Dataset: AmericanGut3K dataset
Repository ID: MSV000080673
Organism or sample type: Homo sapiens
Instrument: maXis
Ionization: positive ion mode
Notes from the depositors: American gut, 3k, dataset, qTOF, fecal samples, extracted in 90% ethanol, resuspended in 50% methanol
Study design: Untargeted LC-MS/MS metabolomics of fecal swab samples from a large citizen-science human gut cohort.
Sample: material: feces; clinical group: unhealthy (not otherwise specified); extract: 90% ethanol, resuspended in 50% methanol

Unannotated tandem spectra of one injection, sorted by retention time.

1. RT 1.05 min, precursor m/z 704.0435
33-100% at m/z 602.023 644.010.
8-33% at m/z 90.988 277.977 323.822 338.004 356.075 391.360 437.971 455.990 472.968 495.162 514.742 518.021 522.021 645.015.
0-8% at m/z 268.983 303.941 369.169 434.954 457.995 486.982 495.988 571.021 582.002 589.075 644.912 648.776.

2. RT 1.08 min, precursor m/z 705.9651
33-100% at m/z 644.018 705.972.
8-33% at m/z 561.999 602.022 643.975 645.002.
0-8% at m/z 83.021 277.057 282.886 283.916 305.984 311.961 328.870 332.956 339.096 343.934 372.949 413.980 438.843 459.945 474.001 482.921 519.991 540.016 597.741 602.054 604.043 606.039 622.009 646.010 683.975 685.951 686.218 696.991 703.994.

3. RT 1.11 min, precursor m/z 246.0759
33-100% at m/z 126.011.
8-33% at m/z 144.022 198.033 227.058.
0-8% at m/z 125.004 128.008 156.024.

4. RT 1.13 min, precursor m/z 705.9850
33-100% at m/z 644.009 705.985.
8-33% at m/z 602.009.
0-8% at m/z 84.908 84.960 168.002 189.942 191.959 225.968 272.938 296.938 326.843 332.997 347.963 351.955 393.970 416.883 457.970 465.093 557.150 559.940 571.923 582.021 602.164 622.012 646.743 685.977.

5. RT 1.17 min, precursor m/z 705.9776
33-100% at m/z 644.009 705.977.
8-33% at m/z 369.869 376.293 498.866 567.921 582.014 602.016 622.013 644.994.
0-8% at m/z 206.972 248.916 271.927 309.171 311.958 373.961 393.970 403.227 426.763 461.719 477.289 512.924 549.863 572.290 582.057 601.886 604.028 635.841 642.256 645.024 646.011 648.414 685.983 687.020 688.000 703.998.

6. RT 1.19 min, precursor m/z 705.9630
33-100% at m/z 644.012.
8-33% at m/z 342.785 373.935 393.970 507.967 517.997 539.997 601.935 602.029.
0-8% at m/z 84.079 84.958 275.009 280.907 296.949 311.009 341.937 353.965 372.024 396.283 456.943 477.984 521.995 531.946 562.021 602.345 617.978 643.939 665.970 677.994.

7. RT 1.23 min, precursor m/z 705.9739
33-100% at m/z 644.009 705.984.
8-33% at m/z 582.013 602.029 644.998 685.965.
0-8% at m/z 86.096 86.908 87.051 229.923 350.953 399.894 404.057 462.891 482.717 521.990 541.018 559.901 574.966 575.465 602.997 603.040 604.032 622.014 642.996 646.017.

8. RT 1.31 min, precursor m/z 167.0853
33-100% at m/z 120.080.
8-33% at m/z 121.085 167.089.
0-8% at m/z 84.958.

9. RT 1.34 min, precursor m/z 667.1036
33-100% at m/z 622.030.
8-33% at m/z 225.935 368.950 494.934 534.105 540.009 581.801 595.518 623.034 625.868.
0-8% at m/z 191.957 228.926 246.919 270.984 274.938 300.899 311.947 320.042 367.978 373.963 412.805 446.994 454.991 457.964 467.402 475.993 487.007 521.720 537.060 557.964 575.786 576.806 615.812 624.018.

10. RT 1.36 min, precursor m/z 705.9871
33-100% at m/z 644.009 705.977.
8-33% at m/z 645.014.
0-8% at m/z 474.291 602.027 685.971.

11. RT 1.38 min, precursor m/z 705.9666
33-100% at m/z 644.013.
8-33% at m/z 582.022 602.024 605.974 645.009.
0-8% at m/z 89.065 267.929 385.821 440.953 455.987 492.002 538.385 564.382 572.940 643.173 643.905 644.084 665.983 685.960.

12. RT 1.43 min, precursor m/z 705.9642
33-100% at m/z 644.009.
8-33% at m/z 602.023 645.006.
0-8% at m/z 80.948 228.984 399.032 677.986.

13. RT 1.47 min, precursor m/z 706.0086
33-100% at m/z 644.019.
8-33% at m/z 86.097 601.924 601.973 602.025 606.778 637.969 645.029.
0-8% at m/z 247.019 315.944 334.045 413.971 479.983 487.143 541.996 562.860 597.952 602.780 603.066 605.295 622.011 638.965 646.019 647.403 648.951 660.459 677.949.

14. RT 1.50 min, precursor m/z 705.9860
33-100% at m/z 644.011 705.976.
8-33% at m/z 602.019 645.007.
0-8% at m/z 457.986 501.924 602.076 622.031 689.983 691.882.

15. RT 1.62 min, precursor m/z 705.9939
33-100% at m/z 644.004 705.984.
8-33% at m/z 314.948 517.997 538.010 602.018 603.032 645.024.
0-8% at m/z 83.021 84.080 98.960 165.005 214.989 269.992 288.918 328.967 332.901 332.942 333.948 336.889 393.963 403.036 407.025 444.930 501.990 508.940 581.903 599.723 603.925 608.886 623.746 643.912 657.996 662.013 691.329 703.961.

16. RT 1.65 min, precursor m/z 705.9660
33-100% at m/z 602.020 644.009.
8-33% at m/z 86.096 89.093 489.807 503.778 582.019 622.034 643.004 664.925 688.020.
0-8% at m/z 151.084 204.163 204.976 226.998 337.210 341.236 409.996 460.969 517.989 547.044 553.962 564.019 615.737 617.946 623.037 647.012 671.233 677.987 685.971 686.018.

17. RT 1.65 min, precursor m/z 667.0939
33-100% at m/z 622.026.
8-33% at m/z 285.936 287.962 289.943 413.975 494.008 511.855 602.392 623.048.
0-8% at m/z 269.947 290.922 292.026 312.942 313.057 351.954 383.892 393.980 411.784 457.990 478.004 481.067 533.012 540.011 552.349 602.021 603.029 610.003 633.917.

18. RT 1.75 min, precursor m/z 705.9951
33-100% at m/z 644.011.
8-33% at m/z 602.006 602.035 705.992.
0-8% at m/z 245.972 269.936 371.966 415.970 641.834 645.033 646.010.

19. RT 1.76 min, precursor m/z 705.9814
33-100% at m/z 644.015 705.983.
8-33% at m/z 212.913 518.011 594.440 602.016.
0-8% at m/z 84.961 216.966 223.930 248.984 251.915 286.996 373.976 381.951 391.994 422.902 449.944 472.418 527.206 592.877 617.980 622.047 630.870 644.967 645.018 664.638 685.977.

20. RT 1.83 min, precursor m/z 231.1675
33-100% at m/z 129.102 231.170.
8-33% at m/z 147.114 148.026 168.141 213.921.
0-8% at m/z 84.081 87.079 130.093 195.148 202.876 203.014 213.153.

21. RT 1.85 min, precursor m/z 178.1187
33-100% at m/z 178.121.
8-33% at m/z 84.960 125.940 131.001 149.019 158.970 167.017.
0-8% at m/z 119.051 127.965 159.946.

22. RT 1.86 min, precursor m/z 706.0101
33-100% at m/z 602.019 644.007.
8-33% at m/z 234.963 289.948 542.011 582.024 603.030 645.012 665.712.
0-8% at m/z 154.018 204.972 265.936 287.079 302.936 354.874 362.934 472.920 479.973 518.006 520.008 541.015 575.974 576.836 643.931 644.905 645.157 657.968 687.993 703.952.

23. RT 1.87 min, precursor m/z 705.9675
33-100% at m/z 644.015.
8-33% at m/z 602.019 603.028 677.966.
0-8% at m/z 83.022 84.081 228.937 287.949 352.719 354.925 432.992 436.984 453.987 495.946 531.345 556.398 558.841 564.804 573.942 593.973 602.059 606.798 619.971 623.056 644.941 645.013 645.872.

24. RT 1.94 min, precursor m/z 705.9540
33-100% at m/z 602.031 644.015 645.012.
8-33% at m/z 432.976 453.929 582.005 603.039 622.026.
0-8% at m/z 189.967 246.923 271.934 294.930 295.160 316.951 337.021 346.729 355.089 435.969 449.267 520.017 572.244 617.968 636.066 645.721 647.114 647.349 657.982.

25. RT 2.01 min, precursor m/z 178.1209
33-100% at m/z 178.123.
8-33% at m/z 119.047 149.009.
0-8% at m/z 121.053 131.003 138.964 150.951 154.939 158.921 158.965 166.984 167.025.

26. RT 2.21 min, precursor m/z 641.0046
33-100% at m/z 123.044 186.007 258.888 298.947 343.981 370.734 400.828 417.377 455.987 551.454 602.020 641.003.
8-33% at m/z 176.956 220.886 271.056 285.149 286.797 373.965 395.940 401.940 449.343 456.796 502.004 524.670 542.013 566.666 620.970 621.912 625.888.

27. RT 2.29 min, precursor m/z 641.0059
33-100% at m/z 602.020 641.005.
8-33% at m/z 147.102 274.936 286.105 296.901 298.896 327.876 338.009 353.963 359.724 372.970 378.889 387.826 434.007 467.889 489.933 498.001 498.048 539.983 561.998 566.820 597.633 620.918.

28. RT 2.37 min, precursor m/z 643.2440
33-100% at m/z 641.008 643.243.
8-33% at m/z 123.996 159.046 200.953 251.083 291.942 306.052 330.094 331.130 346.001 351.968 418.084 432.062 435.990 437.863 454.065 455.995 462.722 463.169 468.949 469.653 486.126 517.176 561.045 561.915 582.020 600.102 602.020 603.030 622.044 622.387 623.734 632.377 633.831.

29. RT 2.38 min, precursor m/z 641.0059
33-100% at m/z 144.077 314.977 413.965 469.132 509.895 517.995 562.007 589.981 599.498 602.025 603.011 641.010.
8-33% at m/z 330.107 380.109 401.981 408.872 418.947 429.006 445.003 455.981 487.022 530.102 540.004.

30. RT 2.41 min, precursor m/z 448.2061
33-100% at m/z 448.207.
8-33% at m/z 127.085 339.105 446.276.
0-8% at m/z 85.103 132.002 145.154 167.109 169.097 171.085 179.952 180.064 184.008 185.972 198.114 210.080 235.058 249.070 269.132 303.184 305.021 322.090 329.198 361.175 392.183 425.158.

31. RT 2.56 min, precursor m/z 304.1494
33-100% at m/z 118.086 140.141 148.983 149.931 162.138 167.021 194.009 209.083 211.115 214.092 218.954 221.084 222.090 226.864 230.107 241.102 243.118 244.125 258.032 268.133 269.132 279.011 286.138 293.162 301.126.

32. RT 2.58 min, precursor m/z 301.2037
33-100% at m/z 283.175.
8-33% at m/z 89.059 133.085 284.176.
0-8% at m/z 177.112 285.179.

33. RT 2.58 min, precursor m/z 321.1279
33-100% at m/z 319.137 321.130.
8-33% at m/z 203.924 261.130.
0-8% at m/z 161.903 181.098 195.034 259.089 277.102.

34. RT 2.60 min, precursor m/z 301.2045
33-100% at m/z 283.175.
8-33% at m/z 89.059 133.086 177.112 284.179.

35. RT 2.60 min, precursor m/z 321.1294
33-100% at m/z 319.136.
8-33% at m/z 321.132.
0-8% at m/z 261.132.

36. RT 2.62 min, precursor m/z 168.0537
33-100% at m/z 168.054.
8-33% at m/z 79.054 84.958 86.061 117.041 124.027 126.044 126.070 143.988 146.040 150.059 151.100 154.059.
0-8% at m/z 86.975 143.000.

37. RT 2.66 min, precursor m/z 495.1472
33-100% at m/z 495.151.
8-33% at m/z 121.035 131.008 132.962 155.028 164.920 169.025 173.007 174.990 243.079 255.225 257.096 324.092 371.232 375.201 409.161 411.926 416.000 478.369.
0-8% at m/z 218.973 239.087 262.169 287.065 289.173 323.917 332.153 367.109 373.011 383.274 413.212 419.831 425.108 477.226 482.992 492.210 493.190.

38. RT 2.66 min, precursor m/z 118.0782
33-100% at m/z 118.086.
8-33% at m/z 117.168 117.961 118.029.

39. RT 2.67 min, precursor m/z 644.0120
33-100% at m/z 644.013.
8-33% at m/z 180.039 412.974 455.990 514.006 602.026 640.981 641.500.
0-8% at m/z 216.054 234.133 265.150 267.941 268.975 281.019 302.136 325.968 328.089 340.408 355.958 358.029 358.270 375.221 382.032 422.801 424.477 476.024 494.107 509.654 531.193 531.480 533.541 555.160 557.961 591.360 641.735.

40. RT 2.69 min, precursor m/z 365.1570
33-100% at m/z 365.156.
8-33% at m/z 363.160.
0-8% at m/z 153.000 174.109 191.000 196.130 203.925 213.039 213.096 251.085 268.130 275.885 276.130 284.117 303.132 305.159 312.724 316.132 317.174 320.857 320.994 322.118 334.044.
